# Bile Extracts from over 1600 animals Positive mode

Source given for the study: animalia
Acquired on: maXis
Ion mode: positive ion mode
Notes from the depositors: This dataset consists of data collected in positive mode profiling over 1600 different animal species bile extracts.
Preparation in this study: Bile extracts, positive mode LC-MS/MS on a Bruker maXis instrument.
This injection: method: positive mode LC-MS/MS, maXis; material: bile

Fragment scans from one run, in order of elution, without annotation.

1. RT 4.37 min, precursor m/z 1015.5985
-----
337.251 (14)
338.258 (6)
355.261 (9)
462.266 (88)
463.271 (25)
464.279 (41)
465.285 (15)
466.282 (4)
480.276 (100)
481.278 (30)
482.283 (14)
498.288 (69)
499.291 (21)
500.285 (7)
516.298 (12)
517.305 (4)
520.277 (5)
538.286 (6)
-----

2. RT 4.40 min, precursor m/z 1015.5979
-----
309.261 (5)
337.251 (17)
338.252 (5)
355.261 (8)
462.267 (85)
463.213 (5)
463.268 (27)
464.277 (32)
465.284 (11)
480.277 (100)
481.280 (31)
482.279 (11)
498.287 (70)
499.291 (19)
500.293 (7)
516.303 (14)
517.305 (5)
520.271 (7)
-----

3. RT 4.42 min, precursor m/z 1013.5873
-----
337.250 (14)
338.262 (4)
355.260 (15)
356.262 (5)
442.296 (6)
460.302 (8)
462.268 (63)
463.269 (22)
464.277 (19)
480.278 (100)
481.280 (25)
482.286 (10)
498.287 (83)
499.291 (21)
500.282 (7)
516.298 (12)
520.271 (6)
538.284 (6)
-----

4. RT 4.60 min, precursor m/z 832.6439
-----
319.193 (11)
337.250 (17)
341.244 (21)
354.280 (100)
355.283 (21)
371.240 (10)
372.283 (56)
373.288 (17)
390.284 (9)
391.280 (9)
403.250 (12)
408.313 (43)
409.301 (10)
409.321 (11)
427.258 (10)
428.297 (8)
430.287 (37)
441.248 (9)
-----

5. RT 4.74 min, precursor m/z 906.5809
-----
339.267 (5)
464.281 (100)
465.286 (25)
466.287 (5)
482.292 (15)
483.298 (4)
500.304 (11)
501.306 (3)
-----

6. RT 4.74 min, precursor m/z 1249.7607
-----
464.281 (42)
465.285 (13)
466.282 (4)
482.291 (37)
483.300 (9)
484.294 (4)
500.302 (100)
501.216 (2)
501.309 (32)
502.310 (11)
522.285 (3)
999.602 (49)
1000.487 (3)
1000.609 (27)
1001.603 (13)
1002.604 (5)
-----

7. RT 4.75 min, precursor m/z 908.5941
-----
339.268 (5)
464.282 (100)
465.285 (32)
466.281 (8)
482.291 (15)
483.295 (4)
484.297 (2)
500.302 (12)
501.304 (4)
-----

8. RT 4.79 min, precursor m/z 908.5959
-----
126.028 (2)
321.263 (2)
339.269 (6)
354.279 (4)
355.285 (2)
372.278 (5)
390.303 (3)
464.140 (2)
464.281 (100)
465.283 (30)
466.279 (8)
467.268 (2)
482.293 (16)
483.296 (5)
500.299 (11)
501.297 (3)
-----

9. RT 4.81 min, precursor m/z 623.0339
-----
269.938 (5)
274.934 (5)
289.942 (6)
331.955 (11)
351.957 (9)
393.972 (24)
395.966 (4)
413.977 (13)
415.974 (14)
455.987 (20)
457.983 (7)
475.995 (23)
477.990 (40)
478.983 (6)
540.006 (100)
541.007 (9)
558.018 (33)
623.031 (96)
-----

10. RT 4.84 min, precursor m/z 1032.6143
-----
339.272 (3)
464.281 (100)
465.285 (29)
466.282 (8)
479.280 (3)
482.292 (25)
483.296 (8)
500.305 (28)
501.306 (7)
502.304 (3)
-----

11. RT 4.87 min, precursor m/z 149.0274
-----
109.036 (4)
111.038 (6)
112.050 (4)
121.033 (100)
122.036 (18)
149.027 (85)
-----

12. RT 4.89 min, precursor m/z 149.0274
-----
108.033 (5)
111.051 (20)
121.002 (11)
121.033 (100)
122.038 (13)
149.025 (83)
-----

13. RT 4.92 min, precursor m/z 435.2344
-----
109.109 (5)
157.110 (4)
171.120 (4)
185.141 (5)
195.119 (5)
199.158 (11)
245.081 (20)
253.194 (6)
271.211 (5)
281.230 (7)
298.233 (6)
305.214 (5)
379.306 (7)
415.216 (5)
415.251 (5)
433.211 (4)
433.258 (5)
435.235 (100)
-----

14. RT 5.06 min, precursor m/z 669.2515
-----
201.165 (2)
589.198 (10)
589.295 (100)
590.164 (4)
590.300 (35)
591.234 (3)
591.306 (7)
667.417 (4)
-----

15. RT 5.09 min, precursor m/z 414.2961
-----
119.090 (13)
133.106 (8)
147.117 (9)
159.121 (15)
161.141 (9)
163.115 (9)
175.151 (13)
177.131 (9)
185.132 (10)
201.171 (10)
207.105 (9)
229.161 (12)
251.183 (8)
253.198 (13)
277.181 (12)
339.269 (11)
356.242 (9)
414.295 (100)
-----

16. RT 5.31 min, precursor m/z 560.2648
-----
116.029 (5)
142.943 (54)
159.120 (6)
184.078 (8)
185.095 (5)
216.093 (5)
236.888 (5)
297.112 (5)
309.248 (5)
315.236 (5)
360.256 (5)
439.322 (14)
442.357 (5)
525.298 (5)
540.251 (7)
543.279 (6)
558.224 (5)
560.265 (100)
-----

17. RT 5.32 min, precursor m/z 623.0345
-----
269.937 (6)
287.950 (6)
289.944 (10)
290.932 (6)
331.954 (12)
351.960 (8)
373.963 (6)
393.971 (23)
413.978 (18)
415.973 (14)
455.988 (18)
457.983 (8)
475.995 (22)
477.990 (39)
540.006 (100)
541.005 (12)
558.017 (30)
623.032 (77)
-----

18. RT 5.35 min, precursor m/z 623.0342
-----
289.941 (8)
329.961 (6)
331.955 (13)
333.951 (5)
351.957 (8)
353.951 (6)
393.971 (28)
395.970 (6)
413.976 (12)
415.969 (17)
455.989 (20)
457.984 (6)
475.990 (25)
477.988 (40)
540.005 (100)
541.012 (13)
558.018 (36)
623.031 (91)
-----

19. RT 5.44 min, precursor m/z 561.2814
-----
142.944 (100)
143.089 (3)
144.934 (3)
157.091 (3)
159.032 (2)
160.949 (3)
161.137 (4)
162.067 (2)
183.970 (2)
289.133 (2)
337.235 (3)
351.204 (2)
365.326 (2)
432.190 (2)
441.336 (6)
447.242 (3)
528.318 (2)
559.219 (2)
-----

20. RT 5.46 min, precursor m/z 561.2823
-----
140.075 (5)
142.944 (100)
144.946 (13)
177.168 (4)
245.046 (6)
288.176 (5)
298.151 (5)
335.187 (4)
361.175 (4)
387.186 (4)
431.181 (4)
437.217 (4)
469.265 (4)
479.267 (4)
482.321 (4)
526.328 (5)
559.274 (5)
561.284 (46)
-----

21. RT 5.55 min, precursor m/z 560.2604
-----
142.946 (18)
148.006 (10)
151.077 (5)
170.112 (5)
177.038 (5)
185.139 (6)
239.169 (6)
242.152 (6)
243.179 (5)
257.146 (6)
264.130 (5)
401.053 (6)
469.266 (6)
501.359 (6)
525.316 (5)
558.239 (7)
558.277 (6)
560.263 (100)
-----

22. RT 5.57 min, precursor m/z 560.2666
-----
107.093 (6)
142.941 (24)
251.087 (5)
296.919 (5)
337.098 (19)
337.255 (6)
351.252 (5)
368.650 (5)
397.179 (5)
428.225 (7)
447.186 (5)
539.194 (5)
539.241 (5)
540.216 (6)
554.251 (5)
560.263 (100)
-----

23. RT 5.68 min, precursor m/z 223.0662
-----
121.033 (9)
149.027 (100)
150.034 (7)
155.983 (5)
167.043 (5)
187.030 (4)
191.010 (14)
208.012 (4)
208.972 (4)
209.013 (15)
-----

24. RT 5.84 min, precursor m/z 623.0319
-----
289.941 (7)
297.125 (11)
329.961 (5)
331.956 (13)
351.959 (8)
353.957 (5)
393.971 (24)
395.969 (7)
413.976 (13)
415.971 (13)
455.990 (20)
457.979 (8)
475.994 (23)
477.988 (38)
540.006 (100)
541.008 (9)
558.016 (32)
623.033 (75)
-----

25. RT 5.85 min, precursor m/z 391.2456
-----
100.079 (6)
121.037 (6)
149.008 (6)
149.028 (20)
150.037 (5)
171.125 (5)
178.108 (6)
184.076 (6)
191.111 (5)
216.965 (7)
245.185 (5)
258.041 (5)
264.272 (6)
274.094 (7)
281.244 (5)
389.247 (7)
391.244 (100)
-----

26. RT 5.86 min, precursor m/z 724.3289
-----
146.988 (3)
184.050 (4)
184.077 (8)
198.093 (4)
210.044 (4)
341.190 (3)
391.236 (4)
542.493 (20)
543.422 (3)
543.458 (5)
543.499 (7)
544.273 (4)
644.018 (4)
666.442 (8)
666.475 (10)
666.515 (6)
667.478 (6)
724.329 (100)
-----

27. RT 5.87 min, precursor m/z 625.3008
-----
297.122 (25)
298.126 (6)
299.145 (3)
339.170 (14)
340.172 (3)
341.184 (2)
477.988 (3)
540.008 (9)
541.009 (2)
558.012 (4)
583.252 (10)
584.254 (3)
622.028 (100)
623.032 (37)
625.300 (61)
-----

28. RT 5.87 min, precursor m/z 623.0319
-----
297.123 (100)
298.129 (13)
299.138 (8)
331.957 (15)
339.168 (30)
340.176 (9)
393.971 (22)
413.974 (19)
415.971 (17)
455.988 (22)
475.994 (20)
477.990 (33)
540.007 (94)
541.017 (12)
558.015 (34)
583.254 (33)
584.260 (9)
623.032 (86)
-----

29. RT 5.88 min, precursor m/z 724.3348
-----
104.114 (6)
146.991 (5)
165.087 (4)
184.075 (6)
210.044 (19)
218.155 (4)
233.189 (6)
277.187 (5)
459.238 (5)
518.328 (5)
542.408 (5)
542.489 (24)
543.490 (6)
666.373 (4)
666.451 (14)
666.491 (13)
668.440 (8)
724.332 (100)
-----

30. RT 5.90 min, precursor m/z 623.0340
-----
290.926 (7)
297.124 (27)
298.131 (7)
331.958 (17)
339.171 (12)
351.960 (12)
393.972 (25)
413.974 (16)
415.972 (17)
455.988 (21)
457.971 (8)
475.994 (30)
477.990 (46)
540.008 (100)
541.010 (13)
558.019 (38)
583.255 (11)
623.030 (94)
-----

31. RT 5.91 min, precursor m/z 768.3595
-----
184.048 (5)
184.081 (8)
210.041 (15)
304.050 (5)
442.245 (4)
479.153 (4)
486.814 (4)
489.005 (4)
502.242 (5)
746.262 (4)
768.354 (100)
-----

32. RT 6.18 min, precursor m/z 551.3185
-----
95.077 (3)
104.112 (7)
141.019 (5)
145.111 (4)
148.002 (4)
184.052 (3)
184.078 (12)
185.079 (5)
198.982 (11)
244.967 (3)
246.108 (4)
277.199 (3)
347.134 (3)
381.158 (3)
461.198 (9)
493.320 (15)
549.366 (4)
551.320 (100)
-----

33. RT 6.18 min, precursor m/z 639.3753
-----
120.996 (5)
158.911 (5)
184.069 (12)
185.050 (5)
213.065 (5)
282.056 (5)
322.255 (5)
337.086 (7)
347.154 (5)
518.240 (5)
581.329 (5)
639.371 (100)
-----

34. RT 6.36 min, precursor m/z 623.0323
-----
125.995 (7)
204.978 (6)
289.946 (10)
311.952 (8)
331.955 (13)
351.956 (8)
393.969 (28)
413.979 (22)
415.973 (13)
455.988 (21)
457.978 (6)
475.994 (26)
477.990 (38)
540.001 (100)
541.010 (15)
558.017 (39)
559.021 (6)
623.029 (99)
-----

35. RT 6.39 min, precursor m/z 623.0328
-----
269.938 (8)
289.946 (8)
291.936 (7)
331.953 (13)
351.956 (14)
353.955 (7)
373.965 (8)
393.968 (24)
413.980 (13)
415.973 (13)
455.986 (19)
457.979 (7)
475.992 (28)
477.988 (42)
540.004 (100)
541.005 (12)
558.021 (41)
623.030 (99)
-----

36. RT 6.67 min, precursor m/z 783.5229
-----
146.983 (11)
184.076 (100)
185.081 (7)
244.120 (4)
262.933 (6)
354.178 (4)
510.263 (4)
542.487 (26)
543.469 (8)
543.507 (11)
666.381 (4)
666.481 (24)
667.403 (4)
667.489 (20)
668.464 (6)
725.505 (7)
725.556 (23)
726.568 (13)
-----

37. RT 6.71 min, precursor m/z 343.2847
-----
125.007 (4)
182.197 (5)
184.035 (4)
184.075 (100)
185.046 (4)
185.074 (10)
256.252 (6)
264.222 (5)
264.271 (76)
265.257 (7)
317.207 (4)
320.148 (3)
327.084 (11)
-----

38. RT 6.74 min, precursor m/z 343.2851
-----
111.129 (4)
125.003 (10)
153.096 (4)
184.076 (100)
185.060 (6)
185.082 (10)
205.126 (4)
208.205 (5)
250.251 (4)
256.274 (5)
264.196 (10)
264.227 (6)
264.268 (67)
265.271 (9)
327.087 (4)
328.081 (4)
341.272 (5)
-----

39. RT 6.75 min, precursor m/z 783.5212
-----
125.002 (8)
146.985 (18)
184.048 (21)
184.077 (100)
185.077 (11)
236.930 (7)
377.866 (6)
542.476 (27)
543.494 (19)
547.190 (6)
666.385 (11)
666.476 (38)
667.493 (24)
723.444 (7)
725.426 (9)
725.555 (34)
726.530 (8)
727.567 (10)
-----

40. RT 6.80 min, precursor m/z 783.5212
-----
146.986 (9)
165.004 (5)
184.044 (9)
184.075 (100)
185.076 (8)
186.090 (8)
542.420 (9)
542.489 (25)
543.474 (9)
543.513 (8)
666.341 (5)
666.479 (19)
667.424 (5)
667.484 (13)
668.485 (6)
725.556 (22)
726.537 (12)
780.545 (5)
-----

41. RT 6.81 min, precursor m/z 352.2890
-----
96.086 (4)
98.990 (3)
125.006 (10)
184.076 (100)
185.079 (9)
256.265 (3)
264.269 (54)
265.270 (11)
-----

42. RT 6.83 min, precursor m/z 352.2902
-----
109.113 (3)
125.005 (15)
135.127 (3)
184.076 (100)
185.081 (3)
186.082 (5)
256.264 (4)
264.269 (58)
265.275 (11)
-----

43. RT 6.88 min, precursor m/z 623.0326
-----
184.076 (16)
269.930 (8)
287.947 (7)
289.938 (7)
331.956 (12)
351.961 (13)
393.971 (28)
413.974 (21)
414.966 (7)
415.971 (20)
455.985 (22)
457.982 (8)
475.990 (22)
477.991 (44)
540.005 (89)
541.006 (17)
558.013 (33)
623.029 (100)
-----

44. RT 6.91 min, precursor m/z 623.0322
-----
184.078 (14)
287.946 (10)
329.960 (6)
331.951 (9)
351.964 (11)
352.940 (6)
353.960 (7)
393.972 (21)
395.965 (7)
413.974 (13)
415.974 (16)
455.984 (19)
475.993 (23)
477.992 (39)
540.008 (100)
541.019 (12)
558.014 (42)
623.036 (86)
-----

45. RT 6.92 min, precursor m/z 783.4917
-----
146.987 (6)
184.076 (100)
185.078 (9)
226.957 (3)
542.410 (3)
542.487 (24)
543.481 (6)
600.510 (3)
666.489 (12)
667.349 (3)
667.392 (4)
667.495 (5)
668.484 (3)
725.444 (3)
725.552 (14)
726.570 (7)
727.574 (4)
733.525 (3)
-----

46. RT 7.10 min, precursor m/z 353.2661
-----
125.004 (12)
184.020 (3)
184.076 (100)
185.079 (7)
256.263 (4)
264.269 (46)
265.272 (15)
266.274 (2)
-----

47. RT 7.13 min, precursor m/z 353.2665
-----
95.097 (2)
96.087 (2)
125.003 (14)
184.021 (3)
184.077 (100)
185.079 (6)
256.268 (3)
264.269 (61)
265.273 (13)
285.011 (3)
-----

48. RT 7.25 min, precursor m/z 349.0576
-----
105.072 (5)
125.005 (17)
184.021 (7)
184.053 (30)
184.077 (100)
235.113 (6)
256.262 (8)
262.215 (5)
264.270 (92)
-----

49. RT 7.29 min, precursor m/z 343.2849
-----
124.964 (3)
125.007 (11)
175.004 (3)
184.009 (5)
184.075 (100)
185.078 (9)
186.086 (3)
204.156 (3)
256.256 (6)
256.282 (3)
264.269 (58)
265.202 (4)
265.275 (17)
-----

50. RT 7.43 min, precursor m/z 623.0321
-----
125.995 (7)
269.939 (9)
287.945 (7)
331.952 (16)
351.948 (8)
353.956 (8)
393.969 (27)
413.978 (19)
415.974 (17)
455.984 (24)
457.974 (11)
475.995 (24)
477.991 (44)
478.991 (7)
540.006 (100)
541.012 (11)
558.021 (45)
623.031 (90)
-----

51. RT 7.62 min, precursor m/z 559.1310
-----
124.107 (1)
135.008 (2)
149.016 (1)
159.106 (2)
184.978 (1)
224.080 (1)
225.031 (1)
227.121 (2)
244.977 (1)
252.244 (2)
264.281 (1)
271.989 (1)
284.046 (1)
286.987 (2)
287.012 (2)
559.131 (100)
-----

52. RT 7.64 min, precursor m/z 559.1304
-----
132.991 (2)
224.056 (2)
238.147 (2)
285.006 (3)
301.069 (3)
518.305 (2)
556.053 (6)
559.131 (100)
-----

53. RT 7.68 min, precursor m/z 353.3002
-----
125.003 (5)
184.076 (100)
185.079 (5)
264.206 (3)
264.271 (38)
265.274 (15)
-----

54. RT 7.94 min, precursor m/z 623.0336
-----
287.944 (8)
288.938 (6)
289.943 (7)
291.939 (7)
331.955 (15)
351.959 (13)
393.965 (17)
395.967 (6)
413.979 (17)
415.977 (14)
455.989 (15)
457.977 (6)
475.988 (20)
477.990 (42)
540.004 (88)
541.007 (10)
558.015 (25)
623.030 (100)
-----

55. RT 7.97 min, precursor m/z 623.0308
-----
204.980 (8)
269.940 (8)
287.946 (9)
289.943 (9)
329.957 (9)
331.955 (23)
351.961 (17)
393.967 (26)
395.968 (10)
413.975 (19)
415.972 (13)
455.989 (25)
475.997 (31)
477.987 (55)
540.004 (100)
540.990 (9)
558.022 (31)
623.025 (80)
-----

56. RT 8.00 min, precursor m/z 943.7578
-----
176.993 (5)
215.178 (5)
226.953 (6)
314.995 (6)
336.893 (5)
365.232 (12)
367.247 (21)
516.385 (5)
567.276 (5)
659.438 (7)
661.475 (7)
661.502 (8)
686.486 (6)
687.524 (19)
688.537 (6)
874.534 (6)
941.745 (30)
943.762 (100)
-----

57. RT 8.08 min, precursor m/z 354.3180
-----
96.092 (4)
99.071 (7)
118.085 (4)
125.008 (8)
131.088 (7)
145.109 (5)
184.043 (10)
184.076 (100)
184.895 (6)
185.064 (4)
186.088 (5)
255.180 (4)
264.266 (38)
265.266 (7)
313.284 (6)
354.318 (4)
-----

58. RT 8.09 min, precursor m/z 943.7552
-----
226.943 (12)
270.980 (8)
365.224 (22)
367.182 (7)
367.247 (23)
368.248 (13)
383.146 (6)
577.508 (8)
587.148 (7)
623.494 (6)
661.507 (12)
685.482 (17)
687.525 (11)
688.478 (7)
939.763 (6)
941.660 (11)
941.735 (32)
943.757 (100)
-----

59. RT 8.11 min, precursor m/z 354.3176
-----
125.003 (20)
157.145 (5)
184.040 (7)
184.075 (100)
185.054 (4)
185.077 (9)
264.263 (12)
265.278 (5)
-----

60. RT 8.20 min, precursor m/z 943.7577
-----
149.139 (6)
175.100 (7)
184.082 (8)
226.930 (6)
226.950 (6)
265.145 (6)
365.226 (12)
367.243 (16)
368.250 (9)
493.385 (10)
661.459 (8)
661.503 (7)
687.511 (14)
940.757 (7)
941.656 (7)
941.720 (20)
941.761 (26)
943.759 (100)
-----

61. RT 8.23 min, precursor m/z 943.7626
-----
97.084 (4)
146.984 (7)
149.129 (4)
200.958 (4)
226.956 (7)
255.213 (4)
265.252 (6)
365.225 (10)
367.245 (16)
368.215 (5)
368.246 (9)
493.348 (5)
661.495 (5)
664.491 (5)
687.486 (9)
688.484 (5)
941.740 (39)
943.759 (100)
-----

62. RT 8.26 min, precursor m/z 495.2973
-----
109.108 (5)
184.897 (9)
185.898 (6)
268.307 (10)
271.312 (5)
448.284 (5)
495.296 (100)
-----

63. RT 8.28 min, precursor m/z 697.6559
-----
184.076 (47)
360.251 (4)
360.323 (100)
361.326 (26)
362.332 (3)
-----

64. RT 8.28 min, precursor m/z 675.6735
-----
111.119 (10)
114.095 (10)
121.107 (10)
135.122 (10)
149.142 (16)
151.163 (8)
177.171 (10)
184.076 (100)
184.892 (12)
200.954 (43)
226.208 (8)
303.302 (15)
321.286 (12)
321.317 (19)
336.907 (8)
338.342 (44)
339.347 (18)
361.339 (7)
-----

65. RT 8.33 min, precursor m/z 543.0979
-----
97.094 (1)
124.079 (1)
135.012 (2)
184.846 (1)
190.904 (1)
200.957 (5)
224.063 (2)
225.046 (2)
226.026 (1)
226.881 (2)
227.036 (2)
242.065 (1)
256.266 (3)
270.977 (1)
300.031 (2)
301.065 (2)
339.220 (2)
543.100 (100)
-----

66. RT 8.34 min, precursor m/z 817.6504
-----
158.971 (3)
184.076 (100)
185.079 (7)
209.113 (4)
211.096 (3)
216.923 (4)
226.954 (3)
312.054 (4)
481.308 (5)
533.407 (5)
534.432 (4)
535.394 (6)
538.417 (3)
680.381 (5)
681.391 (5)
815.614 (10)
815.659 (12)
817.653 (28)
-----

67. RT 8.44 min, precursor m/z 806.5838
-----
146.987 (25)
184.075 (100)
185.083 (5)
200.950 (8)
216.927 (5)
226.950 (9)
263.229 (4)
521.423 (5)
526.251 (4)
599.498 (5)
621.492 (12)
622.479 (6)
623.500 (8)
738.549 (4)
745.485 (4)
746.460 (5)
747.473 (6)
804.540 (9)
-----

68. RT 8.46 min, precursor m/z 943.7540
-----
184.073 (4)
226.947 (3)
365.237 (9)
367.242 (18)
659.459 (4)
659.497 (3)
660.495 (5)
661.494 (8)
662.513 (4)
687.415 (4)
687.518 (11)
688.523 (3)
771.630 (3)
939.756 (4)
940.770 (4)
941.508 (3)
941.742 (23)
943.759 (100)
-----

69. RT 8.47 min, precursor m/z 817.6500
-----
117.082 (5)
169.126 (5)
184.075 (100)
185.080 (18)
186.080 (5)
200.947 (6)
216.899 (5)
533.419 (13)
534.436 (6)
535.362 (5)
535.399 (6)
561.404 (8)
680.409 (8)
681.411 (5)
814.632 (6)
815.481 (5)
815.655 (31)
817.650 (74)
-----

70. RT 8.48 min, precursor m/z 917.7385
-----
145.100 (8)
158.972 (7)
200.951 (7)
226.951 (17)
239.234 (7)
365.229 (13)
366.227 (7)
367.252 (18)
493.381 (8)
521.426 (8)
577.519 (8)
661.501 (17)
913.745 (12)
914.763 (13)
915.625 (9)
915.685 (18)
915.741 (25)
917.749 (100)
-----

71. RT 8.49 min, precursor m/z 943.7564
-----
146.987 (4)
365.224 (8)
367.246 (22)
368.243 (5)
577.505 (3)
578.529 (4)
659.483 (4)
661.497 (8)
662.510 (4)
663.489 (3)
685.509 (4)
687.523 (10)
688.500 (5)
939.750 (3)
940.757 (3)
941.579 (4)
941.746 (35)
943.762 (100)
-----

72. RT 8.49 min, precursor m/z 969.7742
-----
216.924 (4)
226.925 (4)
226.958 (3)
365.225 (10)
366.233 (5)
367.245 (16)
603.544 (3)
621.489 (4)
685.454 (3)
685.505 (10)
687.516 (15)
688.519 (11)
689.549 (4)
805.552 (3)
967.575 (3)
967.623 (7)
967.755 (36)
969.773 (100)
-----

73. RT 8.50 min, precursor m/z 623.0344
-----
125.998 (6)
289.946 (12)
309.956 (7)
311.948 (8)
329.956 (7)
331.944 (12)
351.963 (11)
353.948 (7)
393.967 (22)
413.973 (18)
415.970 (15)
455.984 (8)
475.995 (18)
477.997 (23)
540.008 (76)
541.010 (8)
558.010 (26)
623.033 (100)
-----

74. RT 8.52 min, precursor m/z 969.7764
-----
158.968 (3)
200.958 (5)
226.949 (5)
365.227 (11)
366.239 (4)
367.245 (23)
368.244 (6)
430.914 (3)
600.503 (4)
685.484 (7)
686.499 (6)
687.524 (14)
688.484 (3)
688.535 (9)
689.516 (4)
867.663 (3)
967.761 (33)
969.773 (100)
-----
